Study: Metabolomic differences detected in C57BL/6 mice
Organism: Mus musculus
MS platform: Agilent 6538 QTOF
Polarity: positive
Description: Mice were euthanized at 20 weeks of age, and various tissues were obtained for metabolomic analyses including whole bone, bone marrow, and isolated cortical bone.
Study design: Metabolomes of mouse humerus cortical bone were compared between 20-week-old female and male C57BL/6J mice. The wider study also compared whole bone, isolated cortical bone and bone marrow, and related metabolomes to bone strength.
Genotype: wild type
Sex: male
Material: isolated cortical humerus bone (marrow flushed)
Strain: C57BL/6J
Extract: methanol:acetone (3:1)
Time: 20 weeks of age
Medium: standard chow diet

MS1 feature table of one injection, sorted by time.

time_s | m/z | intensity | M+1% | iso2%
393 | 225.985 | 1.5e3 | - | -
393 | 111.088 | 1.4e3 | - | -
393 | 603.284 | 1.3e3 | - | -
394 | 210.013 | 1.0e4 | - | -
394 | 813.673 | 8.6e3 | 46 | -
394 | 109.073 | 3.2e3 | - | -
394 | 835.656 | 2.2e3 | 45 | -
394 | 277.923 | 1.6e3 | - | -
394 | 337.097 | 1.3e3 | - | -
396 | 811.661 | 7.9e3 | 62 | -
396 | 102.951 | 7.3e3 | - | -
396 | 320.102 | 3.9e3 | - | -
396 | 195.053 | 2.9e3 | - | -
396 | 298.118 | 2.6e3 | - | -
396 | 279.927 | 2.5e3 | - | -
396 | 339.880 | 1.4e3 | - | -
396 | 435.803 | 1.4e3 | - | -
397 | 217.103 | 4.7e3 | - | -
397 | 596.351 | 2.9e3 | - | -
397 | 337.883 | 1.6e3 | - | -
397 | 349.176 | 1.2e3 | - | -
398 | 111.940 | 9.6e3 | - | -
398 | 300.169 | 7.7e3 | 21 | -
398 | 198.121 | 3.5e3 | - | -
398 | 112.046 | 1.9e3 | - | -
398 | 151.121 | 1.5e3 | - | -
398 | 164.139 | 1.3e3 | - | -
400 | 279.072 | 6.7e3 | - | -
400 | 115.960 | 5.5e3 | - | -
400 | 205.038 | 3.7e3 | - | -
400 | 334.115 | 2.8e3 | - | -
400 | 390.136 | 1.7e3 | - | -
400 | 174.952 | 1.6e3 | - | -
400 | 213.861 | 1.4e3 | - | -
401 | 567.294 | 2.5e3 | 72 | -
401 | 160.947 | 2.2e3 | - | -
401 | 172.952 | 1.8e3 | - | -
401 | 392.124 | 1.7e3 | - | -
401 | 340.034 | 1.5e3 | - | -
401 | 134.928 | 1.3e3 | - | -
401 | 153.008 | 1.3e3 | - | -
402 | 725.546 | 9.2e3 | - | -
402 | 380.117 | 5.2e3 | 27 | 92
402 | 343.281 | 4.7e3 | 48 | -
402 | 358.136 | 4.2e3 | - | -
402 | 379.243 | 3.7e3 | - | -
402 | 380.246 | 2.4e3 | - | -
402 | 370.241 | 2.3e3 | - | -
402 | 702.555 | 2.0e3 | - | -
402 | 400.758 | 1.8e3 | - | -
402 | 376.012 | 1.5e3 | - | -
402 | 264.262 | 1.5e3 | - | -
402 | 159.965 | 1.5e3 | - | -
402 | 622.396 | 1.4e3 | - | -
402 | 584.318 | 1.3e3 | - | -
404 | 579.838 | 8.6e3 | 57 | -
404 | 309.104 | 5.9e3 | - | -
404 | 324.072 | 5.7e3 | - | -
404 | 590.302 | 5.6e3 | 74 | -
404 | 264.109 | 3.5e3 | - | -
404 | 249.086 | 2.7e3 | - | -
404 | 234.066 | 2.6e3 | - | -
404 | 395.872 | 2.4e3 | - | -
404 | 185.095 | 1.8e3 | - | -
404 | 333.995 | 1.5e3 | - | -
404 | 275.193 | 1.4e3 | - | -
404 | 285.271 | 1.3e3 | - | -
405 | 192.054 | 5.8e3 | - | -
405 | 244.072 | 3.7e3 | - | -
405 | 594.365 | 2.8e3 | - | -
405 | 104.954 | 2.2e3 | - | -
405 | 608.386 | 1.9e3 | - | -
405 | 141.134 | 1.7e3 | - | -
406 | 232.106 | 4.3e3 | - | -
406 | 378.139 | 3.6e3 | - | -
406 | 129.933 | 3.1e3 | - | -
406 | 202.096 | 2.9e3 | - | -
406 | 141.043 | 2.9e3 | - | -
406 | 225.128 | 2.0e3 | - | -
406 | 126.124 | 1.6e3 | - | -
406 | 356.158 | 1.5e3 | - | -
406 | 256.066 | 1.4e3 | - | -
406 | 280.078 | 1.3e3 | - | -
408 | 200.079 | 9.6e3 | - | -
408 | 298.076 | 6.3e3 | 20 | -
408 | 211.012 | 2.6e3 | - | -
408 | 149.025 | 2.4e3 | - | -
408 | 201.088 | 2.4e3 | - | -
408 | 331.996 | 1.5e3 | - | -
409 | 207.040 | 2.4e3 | - | -
409 | 246.087 | 1.8e3 | - | -
409 | 204.148 | 1.7e3 | - | -
409 | 245.127 | 1.4e3 | - | -
411 | 101.962 | 8.3e3 | - | -
411 | 217.103 | 3.9e3 | - | -
411 | 589.305 | 3.5e3 | 45 | -
411 | 506.353 | 2.6e3 | - | -
411 | 143.024 | 2.0e3 | - | -
411 | 365.120 | 1.4e3 | - | -
411 | 151.935 | 1.3e3 | - | -
412 | 120.078 | 5.9e3 | - | -
412 | 116.970 | 1.9e3 | - | -
412 | 170.087 | 1.6e3 | - | -
412 | 352.126 | 1.5e3 | - | -
412 | 246.857 | 1.3e3 | - | -
413 | 502.323 | 4.5e3 | - | -
413 | 552.392 | 3.3e3 | - | -
415 | 550.375 | 7.7e3 | - | -
415 | 658.228 | 5.8e3 | 38 | 69
415 | 128.960 | 4.9e3 | - | -
415 | 538.382 | 3.9e3 | - | -
415 | 305.154 | 2.2e3 | - | -
415 | 219.080 | 2.0e3 | - | -
415 | 410.882 | 1.8e3 | - | -
416 | 601.850 | 7.8e3 | - | -
416 | 612.312 | 7.8e3 | 50 | -
416 | 622.249 | 7.5e3 | - | -
416 | 312.630 | 5.3e3 | - | -
416 | 275.043 | 4.6e3 | - | -
416 | 648.273 | 4.4e3 | - | -
416 | 383.161 | 4.2e3 | - | -
416 | 1157.636 | 4.2e3 | - | -
416 | 340.124 | 4.0e3 | - | -
416 | 295.655 | 3.8e3 | - | -
416 | 675.290 | 3.2e3 | - | -
416 | 1135.655 | 3.2e3 | - | -
416 | 338.107 | 3.1e3 | - | -
416 | 531.240 | 3.1e3 | - | -
416 | 584.293 | 2.8e3 | - | -
416 | 237.065 | 2.6e3 | - | -
416 | 410.128 | 2.2e3 | - | -
416 | 663.252 | 2.2e3 | - | -
416 | 664.256 | 2.1e3 | - | -
416 | 313.627 | 2.0e3 | - | -
416 | 650.275 | 2.0e3 | - | -
416 | 396.149 | 1.8e3 | - | -
416 | 189.134 | 1.4e3 | - | -
416 | 690.239 | 1.4e3 | - | -
416 | 254.860 | 1.4e3 | - | -
417 | 302.626 | 6.2e3 | - | -
417 | 291.644 | 5.5e3 | 36 | -
417 | 614.259 | 5.5e3 | - | -
417 | 582.285 | 3.8e3 | - | -
417 | 255.999 | 3.7e3 | - | -
417 | 267.266 | 3.3e3 | - | -
417 | 288.074 | 3.2e3 | - | -
417 | 616.260 | 2.9e3 | - | -
417 | 1089.668 | 2.7e3 | - | -
417 | 1111.656 | 2.3e3 | 82 | -
417 | 631.321 | 2.2e3 | - | -
417 | 572.799 | 1.9e3 | - | -
417 | 299.627 | 1.7e3 | - | -
417 | 348.130 | 1.5e3 | - | -
417 | 339.195 | 1.5e3 | - | -
417 | 121.964 | 1.4e3 | - | -
419 | 560.300 | 8.1e3 | 42 | -
419 | 289.640 | 5.6e3 | - | -
419 | 288.635 | 3.7e3 | - | -
419 | 186.100 | 2.9e3 | - | -
419 | 125.964 | 2.3e3 | - | -
419 | 311.162 | 2.2e3 | - | -
419 | 1087.656 | 2.2e3 | - | -
419 | 265.246 | 1.6e3 | - | -
420 | 576.267 | 7.5e3 | 34 | 50
420 | 313.029 | 6.1e3 | - | -
420 | 532.331 | 6.0e3 | - | -
420 | 1041.668 | 4.8e3 | 49 | -
420 | 1085.641 | 3.2e3 | - | -
420 | 611.314 | 3.2e3 | - | -
420 | 1063.657 | 3.1e3 | 59 | 88
420 | 613.242 | 3.0e3 | - | -
420 | 529.318 | 2.7e3 | - | -
420 | 1019.688 | 2.3e3 | - | -
420 | 627.291 | 2.0e3 | - | -
420 | 178.916 | 1.9e3 | - | -
420 | 258.107 | 1.8e3 | - | -
420 | 197.099 | 1.5e3 | - | -
421 | 1037.642 | 9.6e3 | - | -
421 | 316.021 | 9.6e3 | 16 | -
421 | 275.626 | 8.7e3 | 35 | -
421 | 237.987 | 8.6e3 | - | -
421 | 1039.659 | 7.2e3 | - | -
421 | 478.320 | 7.0e3 | 31 | -
421 | 523.796 | 6.8e3 | - | -
421 | 598.263 | 6.1e3 | - | -
421 | 558.285 | 6.1e3 | 51 | -
421 | 603.292 | 5.7e3 | - | -
421 | 597.268 | 5.6e3 | - | -
421 | 140.540 | 5.3e3 | - | -
421 | 280.073 | 4.4e3 | - | -
421 | 540.304 | 4.0e3 | - | -
421 | 528.310 | 3.6e3 | 55 | -
421 | 282.014 | 3.5e3 | - | -
421 | 310.028 | 3.5e3 | - | -
421 | 162.943 | 3.5e3 | - | -
421 | 295.188 | 3.4e3 | - | -
421 | 600.264 | 3.1e3 | - | -
421 | 312.593 | 2.8e3 | - | -
421 | 313.590 | 2.6e3 | - | -
421 | 309.618 | 2.5e3 | - | -
